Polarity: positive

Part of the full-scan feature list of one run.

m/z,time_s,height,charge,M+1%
508.275,943,1.8e1,-,-
719.723,943,1.6e1,-,-
557.474,943,1.4e1,-,-
623.636,944,5.0e1,-,-
647.632,944,4.9e1,-,-
572.524,944,4.7e1,-,-
702.693,944,3.5e1,-,-
454.441,944,2.2e1,-,-
498.506,944,5.3e1,-,-
542.558,944,4.7e1,-,-
694.721,944,3.8e1,-,-
243.882,944,3.0e1,-,-
559.497,944,2.7e1,-,-
521.489,944,2.6e1,-,-
507.270,945,6.1e1,-,-
676.661,945,5.0e1,-,-
583.592,945,4.7e1,-,-
547.500,945,4.3e1,-,-
726.690,945,2.1e1,-,-
701.667,945,1.9e1,-,-
624.645,945,7.2e1,-,-
617.580,945,4.4e1,-,-
724.664,945,1.9e1,-,-
600.542,946,7.0e1,-,-
140.996,946,6.2e1,-,-
506.475,946,4.8e1,-,-
570.596,946,4.6e1,-,-
696.654,946,3.2e1,-,-
146.987,946,2.7e1,-,-
687.650,946,2.1e1,-,-
720.724,946,2.1e1,-,-
485.475,946,2.1e1,-,-
265.966,946,1.8e1,-,-
407.337,946,5.9e1,-,-
607.597,946,5.6e1,-,-
691.694,946,3.5e1,-,-
114.013,946,1.8e1,-,-
543.467,946,1.5e1,-,-
508.484,947,7.3e1,-,-
555.563,947,4.8e1,-,-
649.650,947,4.4e1,-,-
226.956,947,4.4e1,-,-
523.507,947,4.1e1,-,-
704.720,947,3.4e1,-,-
485.344,947,3.2e1,-,-
513.521,947,2.9e1,-,-
527.232,947,2.5e1,-,-
591.572,947,5.5e1,-,-
506.467,947,4.2e1,-,-
653.676,947,2.9e1,-,-
573.398,947,1.9e1,-,-
614.563,948,6.7e1,-,-
186.983,948,5.3e1,-,-
692.687,948,5.0e1,-,-
511.505,948,3.9e1,-,-
621.605,948,5.9e1,-,-
586.538,948,5.2e1,-,-
661.650,948,3.4e1,-,-
682.638,948,3.4e1,-,-
497.507,948,3.1e1,-,-
142.993,948,2.9e1,-,-
486.504,948,2.1e1,-,-
490.450,948,1.7e1,-,-
458.463,948,1.4e1,-,-
658.620,949,5.7e1,-,-
569.581,949,4.6e1,-,-
708.731,949,1.9e1,-,-
481.466,949,1.7e1,-,-
453.781,949,1.5e1,-,-
635.631,949,5.5e1,-,-
597.606,949,3.8e1,-,-
702.676,949,3.8e1,-,-
687.664,949,2.6e1,-,-
115.968,949,2.3e1,-,-
369.299,949,1.6e1,-,-
186.152,949,1.5e1,-,-
546.500,950,6.1e1,-,-
141.986,950,5.5e1,-,-
623.623,950,4.9e1,-,-
470.470,950,3.6e1,-,-
544.494,950,3.5e1,-,-
504.460,950,3.1e1,-,-
679.694,950,2.7e1,-,-
717.717,950,1.6e1,-,-
758.732,950,1.4e1,-,-
512.520,950,6.1e1,-,-
506.474,950,5.0e1,-,-
611.625,950,4.5e1,-,-
265.965,950,3.2e1,-,-
509.478,950,2.6e1,-,-
141.952,950,1.7e1,-,-
760.746,950,1.5e1,-,-
644.613,951,6.0e1,1,58
441.311,951,3.2e1,-,-
472.475,951,2.4e1,-,-
357.258,951,1.3e1,-,-
542.550,951,4.6e1,-,-
629.568,951,4.4e1,-,-
700.677,951,3.9e1,-,-
584.505,951,2.9e1,-,-
